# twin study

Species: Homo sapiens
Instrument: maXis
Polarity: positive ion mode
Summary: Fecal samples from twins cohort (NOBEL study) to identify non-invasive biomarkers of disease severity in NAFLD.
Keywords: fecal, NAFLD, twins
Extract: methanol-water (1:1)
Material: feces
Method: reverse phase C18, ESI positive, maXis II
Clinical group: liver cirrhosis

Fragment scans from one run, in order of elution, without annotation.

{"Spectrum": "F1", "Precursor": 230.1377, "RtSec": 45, "mass": [79.051, 86.095, 120.078, 129.098, 156.051, 164.024, 166.122, 183.114, 184.134, 186.140, 207.046, 211.105, 212.047, 230.139], "int": [2, 11, 2, 2, 2, 2, 16, 2, 36, 2, 3, 3, 2, 100]}

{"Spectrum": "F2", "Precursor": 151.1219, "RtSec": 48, "mass": [103.040, 105.037, 118.061, 122.041, 124.087, 151.121], "int": [15, 16, 4, 7, 7, 100]}

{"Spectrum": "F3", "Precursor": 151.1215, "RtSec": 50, "mass": [81.035, 108.078, 115.023, 118.962, 119.048, 124.018, 129.015, 136.995, 138.025, 141.969, 141.995, 147.028, 151.122], "int": [4, 7, 5, 3, 3, 4, 6, 4, 19, 3, 9, 6, 100]}

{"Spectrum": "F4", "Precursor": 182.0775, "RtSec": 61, "mass": [91.054, 95.967, 107.957, 113.960, 121.069, 121.086, 124.052, 131.976, 141.106, 141.914, 141.963, 159.965, 161.042, 182.078], "int": [14, 8, 8, 10, 14, 13, 11, 17, 14, 12, 18, 16, 10, 100]}

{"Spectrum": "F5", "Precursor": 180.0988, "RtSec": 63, "mass": [81.068, 128.105, 136.073, 146.049, 153.075, 156.078, 157.973, 158.096, 160.129, 164.063, 180.100], "int": [14, 11, 12, 16, 14, 8, 10, 12, 11, 12, 100]}

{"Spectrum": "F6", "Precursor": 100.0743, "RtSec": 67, "mass": [82.069, 97.520, 100.074], "int": [7, 10, 100]}

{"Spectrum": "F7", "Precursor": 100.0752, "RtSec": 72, "mass": [82.063, 91.283, 96.535, 100.073], "int": [13, 5, 11, 100]}

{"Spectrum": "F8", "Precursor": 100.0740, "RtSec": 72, "mass": [82.060, 88.024, 89.964, 100.074], "int": [9, 11, 8, 100]}

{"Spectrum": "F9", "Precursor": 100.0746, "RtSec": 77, "mass": [79.017, 88.022, 90.946, 97.028, 100.075], "int": [12, 11, 8, 7, 100]}

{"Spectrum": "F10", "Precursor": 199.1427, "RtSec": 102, "mass": [81.072, 113.029, 113.095, 126.126, 132.978, 141.070, 153.949, 154.118, 162.123, 169.985, 178.067, 183.136, 199.143], "int": [9, 7, 8, 26, 7, 8, 8, 21, 5, 8, 8, 8, 100]}

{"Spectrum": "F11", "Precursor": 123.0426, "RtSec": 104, "mass": [95.047, 106.045, 113.036, 113.058, 113.950, 123.042], "int": [21, 7, 5, 7, 4, 100]}

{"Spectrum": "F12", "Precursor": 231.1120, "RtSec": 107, "mass": [85.100, 91.053, 130.063, 143.070, 158.097, 164.085, 168.078, 169.082, 185.105, 188.063, 213.115, 214.087, 215.094, 231.113], "int": [5, 5, 7, 11, 100, 5, 12, 6, 5, 18, 7, 47, 6, 96]}

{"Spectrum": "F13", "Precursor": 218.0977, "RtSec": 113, "mass": [84.955, 104.031, 113.034, 122.041, 123.040, 152.062, 161.010, 161.062, 169.063, 170.070, 171.032, 173.075, 189.044, 207.054], "int": [20, 15, 100, 86, 15, 18, 16, 78, 13, 31, 9, 9, 39, 55]}

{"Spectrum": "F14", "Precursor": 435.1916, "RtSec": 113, "mass": [80.948, 84.079, 112.921, 143.039, 143.977, 155.072, 207.054, 237.068, 293.127, 294.137, 303.072, 303.109, 321.120, 339.127], "int": [10, 11, 14, 12, 15, 12, 10, 16, 100, 13, 13, 15, 56, 32]}

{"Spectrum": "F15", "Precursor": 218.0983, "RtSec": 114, "mass": [104.030, 113.035, 122.040, 133.051, 161.064, 167.800, 170.070, 171.033, 179.071, 189.040, 196.076, 200.023, 207.051, 218.097], "int": [16, 96, 100, 6, 58, 5, 85, 6, 9, 17, 5, 6, 22, 15]}

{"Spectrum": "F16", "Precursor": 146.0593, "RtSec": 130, "mass": [79.017, 102.948, 111.045, 117.050, 117.068, 117.969, 118.062, 122.021, 128.045, 130.085, 140.091, 146.061], "int": [8, 7, 4, 6, 5, 9, 15, 5, 13, 5, 6, 100]}

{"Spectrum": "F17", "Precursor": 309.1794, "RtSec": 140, "mass": [84.084, 109.077, 127.055, 163.089, 186.087, 191.116, 209.122, 215.088, 218.117, 242.112, 266.171, 283.075, 292.125, 309.184], "int": [13, 12, 17, 12, 10, 12, 27, 9, 11, 10, 16, 13, 12, 100]}

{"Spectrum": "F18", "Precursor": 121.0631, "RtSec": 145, "mass": [98.024, 103.052, 103.142, 104.056, 107.027, 108.035, 121.064], "int": [12, 100, 5, 10, 15, 8, 72]}

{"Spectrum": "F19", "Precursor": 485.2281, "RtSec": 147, "mass": [120.079, 122.093, 180.098, 181.094, 182.111, 225.113, 257.160, 295.150, 307.200, 350.203, 363.208, 364.212, 423.229, 424.234], "int": [6, 9, 48, 8, 14, 9, 16, 9, 9, 12, 6, 6, 100, 17]}

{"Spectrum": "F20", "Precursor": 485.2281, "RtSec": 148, "mass": [120.078, 122.095, 180.101, 181.105, 224.106, 225.111, 295.155, 350.198, 363.204, 408.204, 423.228, 424.232, 439.224, 467.218], "int": [5, 8, 32, 8, 5, 5, 10, 6, 8, 10, 100, 16, 7, 16]}

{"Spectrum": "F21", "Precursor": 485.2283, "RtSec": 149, "mass": [180.100, 181.106, 182.115, 244.130, 294.145, 295.156, 350.197, 363.208, 408.204, 423.228, 424.231, 439.225, 467.217, 468.224], "int": [14, 4, 5, 4, 4, 6, 4, 5, 4, 100, 23, 7, 20, 5]}

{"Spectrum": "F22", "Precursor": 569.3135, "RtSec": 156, "mass": [130.082, 147.101, 180.099, 228.109, 230.063, 277.090, 288.096, 335.167, 420.155, 422.207, 423.224, 516.540, 566.285, 569.316], "int": [6, 5, 5, 7, 6, 5, 5, 5, 6, 6, 6, 5, 8, 100]}

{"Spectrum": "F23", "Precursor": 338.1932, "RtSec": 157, "mass": [83.085, 85.028, 87.044, 89.059, 107.074, 130.056, 132.078, 133.085, 144.079, 166.094, 174.020, 212.052, 251.079, 320.108], "int": [100, 48, 75, 79, 49, 63, 49, 61, 63, 57, 57, 49, 69, 69]}

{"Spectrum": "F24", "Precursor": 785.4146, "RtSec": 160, "mass": [89.059, 133.086, 133.099, 152.072, 182.075, 257.123, 373.179, 386.155, 510.290, 745.571, 765.450, 781.457, 782.441, 785.413], "int": [1, 1, 1, 1, 1, 1, 1, 1, 1, 1, 1, 1, 1, 100]}

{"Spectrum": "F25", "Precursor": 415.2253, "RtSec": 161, "mass": [87.042, 89.061, 133.087, 144.079, 155.063, 166.089, 177.122, 230.112, 262.105, 272.144, 274.134, 287.145, 349.182, 391.191], "int": [64, 86, 80, 100, 32, 44, 36, 32, 30, 37, 36, 30, 47, 39]}

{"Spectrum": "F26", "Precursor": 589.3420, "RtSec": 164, "mass": [87.041, 89.058, 111.044, 113.063, 133.083, 134.088, 157.081, 158.059, 177.109, 180.100, 181.043, 239.148, 284.143, 586.300], "int": [15, 100, 17, 15, 79, 15, 17, 14, 42, 16, 17, 15, 15, 22]}

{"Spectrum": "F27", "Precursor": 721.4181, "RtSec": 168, "mass": [87.041, 89.058, 95.049, 133.085, 137.056, 157.086, 177.109, 221.136, 287.140, 327.196, 331.174, 481.266, 718.380, 719.381], "int": [13, 100, 12, 97, 8, 8, 23, 8, 8, 9, 10, 9, 23, 8]}

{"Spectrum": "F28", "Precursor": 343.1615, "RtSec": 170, "mass": [81.069, 91.055, 127.036, 128.982, 130.067, 169.068, 170.962, 191.099, 257.062, 288.059, 323.196, 326.399, 341.014, 343.165], "int": [8, 11, 9, 8, 10, 9, 11, 10, 8, 10, 9, 9, 9, 100]}

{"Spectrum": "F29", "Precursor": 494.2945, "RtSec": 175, "mass": [396.327, 397.331, 414.337, 415.341, 416.344, 494.294], "int": [39, 9, 91, 28, 3, 100]}

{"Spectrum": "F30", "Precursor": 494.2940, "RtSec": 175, "mass": [396.327, 397.328, 414.336, 415.341, 416.344, 494.293], "int": [33, 9, 86, 21, 4, 100]}

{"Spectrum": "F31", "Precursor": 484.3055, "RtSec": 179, "mass": [126.088, 127.096, 158.108, 171.103, 194.081, 240.141, 271.146, 324.118, 350.215, 406.287, 448.280, 466.296, 467.307, 484.306], "int": [8, 14, 8, 8, 9, 8, 11, 8, 8, 7, 28, 30, 11, 100]}

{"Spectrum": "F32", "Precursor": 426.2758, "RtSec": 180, "mass": [83.081, 141.076, 158.084, 164.105, 167.087, 198.117, 228.139, 272.147, 278.218, 286.160, 301.190, 414.081, 424.279, 426.275], "int": [16, 11, 11, 11, 10, 14, 11, 21, 11, 13, 45, 11, 21, 100]}

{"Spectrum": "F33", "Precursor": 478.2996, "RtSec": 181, "mass": [364.296, 380.330, 381.336, 382.339, 398.341, 399.345, 478.300], "int": [3, 100, 21, 5, 31, 8, 65]}

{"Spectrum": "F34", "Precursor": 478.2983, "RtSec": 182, "mass": [91.056, 126.093, 145.100, 173.129, 184.091, 251.124, 380.330, 381.339, 382.345, 383.341, 398.343, 399.344, 400.349, 478.299], "int": [6, 9, 6, 6, 5, 5, 100, 20, 15, 10, 33, 21, 10, 67]}

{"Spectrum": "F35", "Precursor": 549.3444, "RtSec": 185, "mass": [126.089, 199.120, 213.138, 285.154, 299.176, 300.181, 301.187, 302.199, 424.269, 425.269, 426.277, 427.284, 547.344, 549.350], "int": [15, 13, 13, 12, 100, 96, 54, 13, 14, 25, 23, 11, 13, 76]}

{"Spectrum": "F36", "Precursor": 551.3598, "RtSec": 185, "mass": [166.087, 197.109, 212.131, 213.137, 227.152, 241.168, 299.173, 300.184, 301.191, 302.195, 426.275, 427.278, 549.340, 551.359], "int": [7, 6, 7, 7, 11, 7, 8, 13, 77, 15, 28, 7, 6, 100]}

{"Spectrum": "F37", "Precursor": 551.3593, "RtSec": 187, "mass": [136.108, 166.086, 197.105, 212.131, 213.136, 226.152, 227.155, 300.184, 301.191, 302.192, 303.178, 426.276, 427.281, 551.361], "int": [5, 9, 7, 6, 5, 6, 14, 12, 100, 15, 6, 28, 12, 92]}

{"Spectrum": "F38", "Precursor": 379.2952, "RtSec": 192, "mass": [83.090, 111.084, 135.071, 165.065, 219.109, 244.108, 245.152, 271.152, 300.251, 327.115, 362.272, 363.275, 377.286, 379.297], "int": [10, 10, 11, 12, 11, 10, 11, 11, 10, 12, 18, 19, 18, 100]}

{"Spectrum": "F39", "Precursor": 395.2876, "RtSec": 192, "mass": [93.068, 156.098, 233.157, 330.244, 359.267, 360.272, 363.304, 377.280, 378.282, 380.290, 381.312, 393.223, 393.322, 395.291], "int": [16, 9, 11, 17, 33, 10, 19, 98, 42, 11, 51, 17, 10, 100]}

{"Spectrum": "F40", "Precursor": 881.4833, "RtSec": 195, "mass": [271.144, 346.195, 379.300, 440.254, 464.218, 466.236, 498.259, 631.310, 632.322, 756.397, 757.399, 758.401, 879.464, 881.481], "int": [8, 20, 7, 7, 17, 7, 9, 31, 10, 73, 19, 9, 10, 100]}

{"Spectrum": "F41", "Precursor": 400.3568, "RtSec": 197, "mass": [398.342, 400.357], "int": [37, 100]}

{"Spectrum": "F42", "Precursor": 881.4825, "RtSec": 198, "mass": [152.072, 301.152, 343.157, 388.191, 409.202, 437.226, 466.232, 591.329, 631.311, 632.322, 756.394, 757.395, 758.423, 881.483], "int": [24, 16, 22, 16, 16, 14, 26, 25, 64, 16, 61, 26, 20, 100]}

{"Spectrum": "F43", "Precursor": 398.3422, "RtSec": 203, "mass": [98.094, 396.326, 398.342], "int": [2, 1, 100]}

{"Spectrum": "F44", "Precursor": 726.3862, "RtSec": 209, "mass": [150.090, 265.137, 271.149, 291.118, 309.123, 314.164, 342.157, 343.168, 344.174, 416.193, 541.281, 542.278, 690.351, 726.384], "int": [15, 8, 7, 7, 17, 18, 13, 43, 30, 15, 23, 10, 7, 100]}

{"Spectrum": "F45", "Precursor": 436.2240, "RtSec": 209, "mass": [126.093, 134.097, 166.078, 223.085, 233.095, 236.093, 251.118, 252.122, 257.133, 267.189, 311.139, 376.205, 417.305, 436.227], "int": [8, 9, 6, 7, 6, 9, 100, 23, 6, 6, 60, 7, 7, 8]}

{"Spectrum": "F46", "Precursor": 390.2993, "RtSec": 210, "mass": [147.118, 149.133, 309.258, 310.263, 319.239, 337.254, 353.251, 355.262, 356.272, 371.256, 373.272, 374.275, 388.286, 390.301], "int": [9, 9, 85, 20, 8, 24, 12, 100, 16, 15, 58, 23, 16, 90]}

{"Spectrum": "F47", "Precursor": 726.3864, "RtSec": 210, "mass": [126.089, 150.091, 154.085, 299.149, 309.118, 342.162, 343.166, 344.172, 416.195, 434.208, 541.288, 601.301, 666.354, 726.389], "int": [14, 10, 9, 11, 12, 18, 12, 25, 30, 11, 21, 11, 9, 100]}

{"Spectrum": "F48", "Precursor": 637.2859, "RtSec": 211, "mass": [192.099, 229.130, 257.127, 273.157, 285.124, 288.147, 299.144, 301.157, 302.164, 333.182, 346.186, 589.311, 590.296, 637.285], "int": [23, 14, 28, 13, 13, 16, 23, 100, 29, 17, 21, 51, 12, 63]}

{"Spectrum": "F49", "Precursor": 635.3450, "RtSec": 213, "mass": [271.143, 299.139, 301.152, 333.185, 346.191, 347.204, 348.213, 405.217, 406.199, 407.220, 464.226, 465.220, 589.304, 590.305], "int": [12, 25, 20, 10, 46, 8, 14, 10, 11, 9, 15, 21, 100, 32]}

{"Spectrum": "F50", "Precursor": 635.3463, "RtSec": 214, "mass": [224.092, 264.126, 284.127, 299.143, 301.160, 333.192, 346.188, 348.200, 406.241, 464.213, 490.230, 589.303, 590.295, 633.327], "int": [17, 16, 16, 42, 42, 22, 58, 16, 16, 55, 16, 100, 69, 17]}

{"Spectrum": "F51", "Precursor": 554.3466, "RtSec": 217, "mass": [107.083, 119.088, 136.077, 145.103, 147.117, 182.084, 197.133, 309.254, 355.262, 356.260, 373.275, 536.347, 551.359, 554.349], "int": [20, 23, 24, 21, 20, 46, 19, 100, 43, 25, 23, 22, 20, 90]}

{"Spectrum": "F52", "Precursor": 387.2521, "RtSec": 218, "mass": [97.063, 145.101, 161.094, 223.149, 323.237, 324.240, 333.220, 351.231, 352.242, 369.243, 370.245, 371.229, 371.253, 387.254], "int": [7, 5, 4, 4, 40, 7, 8, 13, 6, 100, 24, 4, 5, 51]}

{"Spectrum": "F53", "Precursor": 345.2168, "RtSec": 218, "mass": [117.057, 146.059, 156.078, 161.070, 170.059, 185.077, 199.088, 206.069, 219.077, 284.201, 285.196, 286.205, 327.207, 345.218], "int": [3, 4, 5, 8, 3, 4, 3, 5, 13, 18, 30, 4, 4, 100]}

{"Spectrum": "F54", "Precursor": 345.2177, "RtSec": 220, "mass": [94.026, 141.061, 146.056, 147.044, 157.090, 170.050, 172.039, 184.073, 199.084, 206.065, 283.148, 285.198, 308.298, 345.218], "int": [13, 13, 11, 13, 13, 11, 16, 13, 16, 11, 12, 34, 12, 100]}

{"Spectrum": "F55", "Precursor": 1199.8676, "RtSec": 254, "mass": [413.266, 415.282, 416.285, 417.288, 433.293, 434.293, 807.574, 808.577], "int": [8, 100, 25, 4, 16, 3, 24, 11]}

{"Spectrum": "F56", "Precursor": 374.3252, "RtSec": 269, "mass": [159.113, 177.112, 237.174, 255.232, 256.232, 372.363, 374.327], "int": [2, 2, 2, 65, 8, 2, 100]}

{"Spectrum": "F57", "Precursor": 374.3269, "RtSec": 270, "mass": [85.098, 203.150, 255.232, 256.238, 374.327], "int": [4, 3, 100, 10, 69]}

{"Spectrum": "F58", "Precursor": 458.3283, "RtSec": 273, "mass": [95.092, 109.068, 119.085, 163.113, 171.126, 172.109, 173.040, 196.117, 201.163, 205.161, 293.217, 307.252, 440.316, 458.325], "int": [9, 9, 11, 9, 9, 10, 9, 10, 11, 11, 9, 9, 16, 100]}

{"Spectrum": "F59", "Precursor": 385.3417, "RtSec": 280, "mass": [84.080, 85.082, 130.086, 147.113, 191.138, 194.096, 235.202, 273.214, 322.270, 322.307, 323.313, 368.316, 383.323, 385.343], "int": [47, 4, 4, 16, 2, 2, 3, 2, 6, 18, 5, 3, 4, 100]}

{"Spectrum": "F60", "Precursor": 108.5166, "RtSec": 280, "mass": [77.999, 87.003, 95.009, 96.009, 96.037, 98.990, 99.007], "int": [16, 100, 15, 78, 3, 4, 9]}

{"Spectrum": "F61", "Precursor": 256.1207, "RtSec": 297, "mass": [181.074, 189.091, 196.101, 197.100, 203.109, 205.105, 215.108, 216.118, 217.105, 226.110, 227.114, 233.118, 238.110, 256.121], "int": [7, 6, 14, 3, 8, 7, 55, 15, 20, 100, 3, 9, 26, 18]}

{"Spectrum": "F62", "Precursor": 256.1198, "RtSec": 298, "mass": [159.051, 181.077, 184.098, 188.082, 189.090, 196.101, 197.106, 202.070, 205.103, 215.105, 216.121, 224.114, 226.109, 233.116], "int": [11, 15, 13, 22, 18, 26, 14, 8, 10, 20, 7, 12, 100, 8]}

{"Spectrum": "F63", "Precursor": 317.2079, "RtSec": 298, "mass": [93.067, 95.077, 111.110, 121.066, 139.082, 149.061, 184.056, 225.131, 229.106, 235.050, 258.104, 296.229, 298.324, 317.209], "int": [5, 5, 8, 8, 8, 6, 9, 8, 9, 7, 7, 8, 6, 100]}

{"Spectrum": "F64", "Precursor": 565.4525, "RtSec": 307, "mass": [95.086, 107.083, 109.097, 135.119, 137.133, 149.134, 163.148, 177.166, 191.180, 249.184, 324.279, 341.281, 359.296, 360.301], "int": [14, 10, 9, 14, 11, 22, 14, 15, 10, 11, 13, 16, 100, 14]}

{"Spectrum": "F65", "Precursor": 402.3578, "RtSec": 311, "mass": [283.264, 284.266, 385.342, 402.359], "int": [70, 10, 2, 100]}

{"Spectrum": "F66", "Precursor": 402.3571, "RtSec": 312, "mass": [283.263, 284.267, 402.358], "int": [70, 11, 100]}

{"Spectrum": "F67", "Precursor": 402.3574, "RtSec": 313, "mass": [95.085, 121.100, 149.131, 283.263, 284.267, 323.275, 341.283, 359.297, 360.296, 402.358], "int": [4, 3, 3, 88, 10, 7, 3, 11, 4, 100]}

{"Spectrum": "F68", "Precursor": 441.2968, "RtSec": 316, "mass": [95.083, 118.071, 122.108, 130.064, 158.076, 176.071, 228.169, 255.175, 264.198, 341.282, 385.293, 394.238, 413.386, 441.298], "int": [13, 10, 10, 8, 8, 10, 13, 12, 9, 13, 8, 14, 10, 100]}

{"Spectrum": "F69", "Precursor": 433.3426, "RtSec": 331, "mass": [91.054, 117.067, 143.089, 145.061, 152.107, 153.113, 239.181, 251.171, 254.244, 282.243, 291.173, 415.309, 416.332, 433.347], "int": [36, 19, 8, 7, 100, 13, 8, 8, 16, 18, 10, 7, 11, 7]}

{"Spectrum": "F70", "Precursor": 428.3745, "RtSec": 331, "mass": [93.067, 95.082, 97.065, 104.049, 151.069, 161.135, 277.138, 278.102, 303.182, 309.247, 309.280, 310.285, 418.349, 428.375], "int": [7, 12, 6, 6, 6, 13, 8, 8, 6, 9, 100, 15, 10, 74]}

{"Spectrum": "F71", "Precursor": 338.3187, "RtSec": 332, "mass": [81.070, 176.027, 195.067, 203.182, 251.059, 253.114, 254.281, 268.256, 268.299, 269.303, 270.305, 310.331, 318.288, 338.320], "int": [4, 10, 6, 5, 4, 5, 11, 5, 100, 21, 5, 5, 6, 77]}

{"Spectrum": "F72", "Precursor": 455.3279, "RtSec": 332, "mass": [79.048, 109.069, 145.094, 183.069, 203.143, 207.098, 220.175, 293.133, 339.264, 357.278, 395.355, 411.329, 453.330, 455.322], "int": [7, 9, 9, 8, 7, 6, 7, 8, 7, 6, 6, 7, 7, 100]}

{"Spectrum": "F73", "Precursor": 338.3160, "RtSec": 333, "mass": [76.020, 133.114, 164.060, 216.047, 255.829, 268.301, 269.301, 310.315, 321.186, 321.239, 327.287, 336.303, 336.653, 338.316], "int": [1, 1, 1, 1, 1, 14, 2, 1, 1, 1, 1, 2, 1, 100]}

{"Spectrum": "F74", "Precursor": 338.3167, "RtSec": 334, "mass": [76.039, 84.087, 161.129, 165.165, 189.166, 245.223, 263.241, 268.300, 269.304, 310.323, 334.385, 336.304, 338.316], "int": [5, 1, 1, 2, 1, 2, 2, 27, 2, 1, 1, 4, 100]}

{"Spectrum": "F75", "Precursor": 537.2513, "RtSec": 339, "mass": [389.178, 403.194, 404.202, 405.208, 406.206, 418.216, 419.225, 420.228, 463.221, 464.213, 477.236, 478.238, 479.238, 537.250], "int": [10, 16, 19, 20, 6, 7, 15, 6, 11, 9, 11, 38, 12, 100]}

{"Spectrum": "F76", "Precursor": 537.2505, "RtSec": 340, "mass": [221.106, 365.249, 373.151, 387.161, 389.160, 403.200, 404.185, 405.209, 419.229, 463.215, 478.234, 479.233, 499.377, 537.252], "int": [5, 6, 6, 5, 5, 6, 10, 10, 22, 9, 25, 8, 5, 100]}

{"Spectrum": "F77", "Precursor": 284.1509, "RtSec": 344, "mass": [187.077, 194.080, 202.102, 209.108, 210.111, 211.123, 217.123, 223.115, 224.130, 233.134, 243.140, 245.141, 254.144, 284.154], "int": [13, 17, 12, 19, 18, 17, 25, 15, 44, 29, 17, 19, 100, 12]}

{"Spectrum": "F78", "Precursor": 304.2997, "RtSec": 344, "mass": [80.046, 85.102, 94.038, 106.009, 135.120, 158.072, 181.091, 238.886, 244.996, 287.132, 289.147, 302.106, 304.302], "int": [16, 7, 9, 11, 7, 8, 11, 5, 10, 10, 6, 12, 100]}

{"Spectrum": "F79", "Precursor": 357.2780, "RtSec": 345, "mass": [81.069, 93.068, 95.087, 105.068, 107.085, 119.082, 121.100, 145.100, 147.114, 149.131, 161.133, 201.171, 275.208, 357.280], "int": [9, 10, 11, 9, 16, 11, 9, 9, 15, 11, 10, 9, 14, 100]}

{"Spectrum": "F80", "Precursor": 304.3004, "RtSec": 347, "mass": [80.048, 95.087, 149.099, 170.158, 230.138, 249.259, 284.285, 304.300], "int": [26, 7, 12, 10, 5, 8, 7, 100]}

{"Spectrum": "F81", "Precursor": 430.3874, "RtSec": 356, "mass": [311.294, 312.298, 313.308, 430.389], "int": [83, 14, 3, 100]}

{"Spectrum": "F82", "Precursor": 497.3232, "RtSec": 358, "mass": [122.057, 137.100, 187.153, 191.169, 203.185, 284.738, 325.202, 329.199, 341.097, 389.264, 395.255, 395.307, 396.261, 497.325], "int": [5, 5, 8, 5, 7, 6, 5, 6, 8, 7, 33, 10, 17, 100]}

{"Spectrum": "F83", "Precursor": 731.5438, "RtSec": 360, "mass": [197.120, 263.236, 337.203, 374.257, 374.759, 375.260, 377.265, 378.267], "int": [3, 3, 7, 25, 10, 3, 100, 21]}

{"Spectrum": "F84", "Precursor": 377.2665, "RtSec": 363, "mass": [119.075, 121.107, 142.958, 176.060, 192.934, 203.130, 212.062, 257.198, 293.309, 335.191, 362.348, 369.805, 377.263], "int": [13, 10, 9, 9, 10, 6, 5, 5, 9, 4, 9, 10, 100]}

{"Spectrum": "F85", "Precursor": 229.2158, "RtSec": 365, "mass": [79.052, 83.082, 89.054, 103.077, 117.092, 121.099, 123.116, 135.117, 143.068, 145.123, 167.141, 168.928, 223.119, 229.217], "int": [9, 11, 11, 11, 6, 9, 6, 14, 7, 8, 8, 6, 6, 100]}

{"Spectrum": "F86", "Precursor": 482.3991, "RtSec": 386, "mass": [119.071, 282.220, 308.237, 310.216, 336.229, 420.360, 435.383, 436.389, 464.389, 465.391, 466.396, 482.399], "int": [1, 2, 1, 2, 3, 1, 4, 2, 34, 11, 2, 100]}

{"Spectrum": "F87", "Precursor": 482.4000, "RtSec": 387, "mass": [282.221, 308.233, 310.218, 336.232, 435.387, 436.393, 464.389, 465.392, 466.401, 482.400], "int": [2, 1, 2, 2, 3, 2, 34, 11, 1, 100]}

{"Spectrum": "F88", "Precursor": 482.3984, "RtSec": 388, "mass": [308.236, 310.213, 336.235, 435.385, 436.388, 464.388, 465.392, 466.393, 482.399], "int": [1, 1, 2, 3, 1, 35, 12, 1, 100]}

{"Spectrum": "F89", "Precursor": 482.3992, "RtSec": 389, "mass": [119.072, 158.093, 282.221, 308.240, 310.215, 336.231, 435.386, 436.395, 464.389, 465.392, 466.396, 482.399], "int": [1, 1, 1, 1, 1, 2, 2, 1, 26, 9, 1, 100]}

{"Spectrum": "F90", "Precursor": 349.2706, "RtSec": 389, "mass": [79.054, 138.111, 151.091, 179.042, 229.942, 349.273], "int": [8, 5, 7, 5, 5, 100]}

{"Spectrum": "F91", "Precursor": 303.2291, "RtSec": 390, "mass": [80.052, 149.010, 165.062, 167.139, 191.189, 222.075, 248.131, 255.113, 265.249, 270.280, 279.241, 279.934, 300.349, 303.229], "int": [2, 1, 2, 1, 1, 2, 1, 2, 1, 1, 1, 1, 1, 100]}
